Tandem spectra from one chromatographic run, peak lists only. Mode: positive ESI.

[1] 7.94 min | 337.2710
```
m/z 337.2717, intensità 100
m/z 311.0030, intensità 3
m/z 90.9772, intensità 3
m/z 80.9485, intensità 5
m/z 64.9779, intensità 27
```

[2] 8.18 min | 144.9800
```
m/z 144.9823, intensità 5
m/z 121.9663, intensità 100
m/z 103.9556, intensità 11
m/z 62.9295, intensità 19
```

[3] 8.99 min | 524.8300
```
m/z 489.3764, intensità 5
m/z 440.3138, intensità 6
m/z 320.8628, intensità 35
m/z 252.8766, intensità 79
m/z 184.8890, intensità 100
m/z 86.0028, intensità 4
```

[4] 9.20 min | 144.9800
```
m/z 144.9823, intensità 6
m/z 121.9663, intensità 100
m/z 103.9557, intensità 11
m/z 62.9296, intensità 18
```

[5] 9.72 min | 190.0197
```
m/z 188.1754, intensità 7
m/z 176.9360, intensità 7
m/z 149.0237, intensità 100
m/z 104.0085, intensità 65
m/z 87.9771, intensità 24
m/z 82.0906, intensità 6
```

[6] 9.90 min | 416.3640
```
m/z 416.3654, intensità 52
m/z 205.1232, intensità 5
m/z 191.1073, intensità 26
m/z 177.0909, intensità 5
m/z 152.0816, intensità 5
m/z 151.0754, intensità 100
m/z 150.0677, intensità 14
```

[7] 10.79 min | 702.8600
```
m/z 397.2837, intensità 4
m/z 362.9265, intensità 5
m/z 294.9390, intensità 5
m/z 226.9517, intensità 100
m/z 158.9642, intensità 62
m/z 90.9767, intensità 48
```

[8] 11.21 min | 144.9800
```
m/z 144.9823, intensità 6
m/z 121.9663, intensità 100
m/z 103.9557, intensità 11
m/z 62.9295, intensità 19
```

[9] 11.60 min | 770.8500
```
m/z 715.6162, intensità 7
m/z 362.9260, intensità 8
m/z 279.8204, intensità 7
m/z 226.9521, intensità 100
m/z 158.9643, intensità 73
m/z 90.9767, intensità 44
m/z 53.9531, intensità 5
m/z 51.9863, intensità 5
```

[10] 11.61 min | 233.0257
```
m/z 151.9989, intensità 7
m/z 147.0138, intensità 30
m/z 141.9825, intensità 6
m/z 105.0039, intensità 8
m/z 104.0084, intensità 100
m/z 87.9771, intensità 63
```

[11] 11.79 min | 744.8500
```
m/z 404.9164, intensità 5
m/z 336.9272, intensità 24
m/z 226.9513, intensità 5
m/z 200.9523, intensità 100
m/z 158.9641, intensità 6
m/z 90.9766, intensità 6
m/z 64.9779, intensità 50
```

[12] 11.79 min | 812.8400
```
m/z 404.9167, intensità 6
m/z 336.9279, intensità 25
m/z 226.9521, intensità 11
m/z 200.9524, intensità 100
m/z 158.9641, intensità 11
m/z 90.9767, intensità 10
m/z 64.9778, intensità 49
```

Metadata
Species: Rattus norvegicus
Acquired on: Q Exactive
Preparation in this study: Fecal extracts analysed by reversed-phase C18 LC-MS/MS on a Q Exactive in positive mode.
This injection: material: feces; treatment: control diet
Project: ONR Primary - Rat - fecal
Accession: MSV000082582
